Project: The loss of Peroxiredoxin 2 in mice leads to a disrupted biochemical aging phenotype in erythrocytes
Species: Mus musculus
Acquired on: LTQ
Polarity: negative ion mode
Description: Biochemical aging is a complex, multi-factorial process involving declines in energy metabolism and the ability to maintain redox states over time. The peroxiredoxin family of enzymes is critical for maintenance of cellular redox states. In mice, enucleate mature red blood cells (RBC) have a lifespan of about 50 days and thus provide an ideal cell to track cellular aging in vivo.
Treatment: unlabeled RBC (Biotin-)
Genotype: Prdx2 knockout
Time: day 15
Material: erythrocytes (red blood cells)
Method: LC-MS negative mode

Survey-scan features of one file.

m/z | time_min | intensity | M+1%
298.4 | 6.80 | 1.7e3 | -
379.6 | 6.80 | 1.5e3 | -
288.1 | 6.80 | 1.4e3 | -
332.6 | 6.80 | 1.3e3 | -
111.3 | 6.81 | 4.7e3 | -
274.1 | 6.81 | 2.2e3 | -
338.7 | 6.81 | 2.0e3 | -
296.3 | 6.81 | 1.7e3 | -
275.2 | 6.81 | 1.5e3 | -
344.6 | 6.81 | 1.1e3 | -
222.9 | 6.82 | 4.9e3 | -
314.2 | 6.82 | 2.2e3 | -
339.1 | 6.83 | 1.1e3 | -
268.5 | 6.84 | 1.8e3 | -
277.2 | 6.84 | 1.3e4 | -
104.2 | 6.84 | 1.2e4 | -
194.2 | 6.84 | 4.5e3 | -
110.3 | 6.84 | 2.8e3 | -
270.4 | 6.84 | 2.5e3 | -
235.2 | 6.84 | 2.5e3 | -
303.3 | 6.84 | 1.8e3 | -
309.4 | 6.84 | 1.5e3 | -
325.1 | 6.84 | 1.4e3 | -
305.2 | 6.84 | 1.1e3 | -
329.9 | 6.85 | 1.7e3 | -
288.9 | 6.86 | 1.5e3 | -
307.2 | 6.86 | 1.4e3 | -
362.6 | 6.86 | 1.3e3 | -
311.4 | 6.87 | 1.3e3 | -
315.9 | 6.87 | 2.5e3 | -
338.3 | 6.87 | 1.8e3 | -
290.6 | 6.87 | 1.2e3 | -
280.4 | 6.88 | 2.9e3 | -
326.7 | 6.88 | 1.2e3 | -
313.4 | 6.89 | 2.1e3 | -
324.8 | 6.89 | 1.3e3 | -
344.9 | 6.89 | 1.1e3 | -
271.2 | 6.89 | 2.6e3 | -
236.3 | 6.89 | 1.4e3 | -
234.2 | 6.89 | 1.4e3 | -
272.2 | 6.89 | 1.4e3 | -
340.5 | 6.90 | 1.1e3 | -
327.2 | 6.93 | 3.0e3 | -
296.5 | 6.93 | 1.3e3 | -
352.3 | 6.93 | 1.2e3 | -
379.9 | 6.93 | 1.2e3 | -
236.0 | 6.93 | 1.3e3 | -
314.6 | 6.94 | 2.0e3 | -
378.9 | 6.95 | 1.6e3 | -
339.9 | 6.95 | 1.1e3 | -
372.8 | 6.95 | 1.6e3 | -
222.1 | 6.95 | 1.4e3 | -
295.8 | 6.95 | 1.1e3 | -
238.2 | 6.97 | 1.2e3 | -
288.6 | 6.97 | 1.2e3 | -
380.3 | 6.98 | 1.5e3 | -
311.2 | 6.98 | 1.4e3 | -
329.6 | 6.98 | 1.3e3 | -
245.2 | 7.00 | 2.2e3 | -
288.0 | 7.00 | 1.4e3 | -
258.3 | 7.01 | 2.5e3 | -
350.1 | 7.01 | 1.4e3 | -
315.5 | 7.02 | 1.8e3 | -
328.8 | 7.05 | 2.2e3 | -
315.8 | 7.05 | 1.2e3 | -
363.2 | 7.06 | 2.1e3 | -
340.3 | 7.06 | 1.1e3 | -
294.5 | 7.07 | 1.2e3 | -
302.4 | 7.10 | 1.6e3 | -
314.0 | 7.11 | 1.1e3 | -
268.4 | 7.11 | 1.2e3 | -
380.0 | 7.12 | 1.3e3 | -
272.9 | 7.14 | 1.3e3 | -
315.5 | 7.15 | 1.7e3 | -
216.2 | 7.16 | 2.6e3 | -
338.6 | 7.16 | 1.2e3 | -
274.6 | 7.17 | 1.9e3 | -
303.2 | 7.18 | 1.3e3 | -
314.9 | 7.19 | 1.3e3 | -
272.4 | 7.20 | 1.7e3 | -
329.0 | 7.22 | 2.0e3 | -
314.0 | 7.23 | 1.3e3 | -
433.1 | 7.23 | 1.0e3 | -
342.6 | 7.24 | 1.4e3 | -
326.9 | 7.25 | 1.3e3 | -
298.7 | 7.25 | 1.2e3 | -
237.1 | 7.26 | 1.7e3 | -
248.1 | 7.26 | 1.4e3 | -
322.6 | 7.26 | 1.1e3 | -
262.9 | 7.28 | 1.7e3 | -
328.1 | 7.28 | 1.1e3 | -
406.9 | 7.29 | 1.1e3 | -
362.9 | 7.29 | 1.5e3 | -
338.6 | 7.30 | 1.4e3 | -
278.3 | 7.31 | 2.7e3 | -
272.6 | 7.31 | 1.8e3 | -
285.3 | 7.31 | 1.5e3 | -
262.0 | 7.31 | 1.3e3 | -
289.0 | 7.31 | 1.2e3 | -
304.5 | 7.31 | 1.1e3 | -
350.2 | 7.31 | 1.1e3 | -
111.3 | 7.32 | 3.7e3 | -
298.4 | 7.32 | 1.8e3 | -
258.3 | 7.32 | 1.6e3 | -
313.3 | 7.32 | 1.4e3 | -
378.3 | 7.32 | 1.4e3 | -
238.0 | 7.32 | 1.3e3 | -
262.5 | 7.32 | 1.2e3 | -
326.5 | 7.33 | 1.2e3 | -
315.7 | 7.34 | 2.1e3 | -
313.0 | 7.34 | 1.3e3 | -
373.0 | 7.35 | 1.1e3 | 37
329.5 | 7.37 | 1.2e3 | -
373.5 | 7.38 | 1.1e3 | -
378.5 | 7.39 | 1.1e3 | -
268.5 | 7.40 | 1.9e3 | -
218.4 | 7.42 | 1.5e3 | -
373.3 | 7.42 | 1.2e3 | -
309.3 | 7.45 | 1.1e3 | -
372.5 | 7.48 | 1.5e3 | -
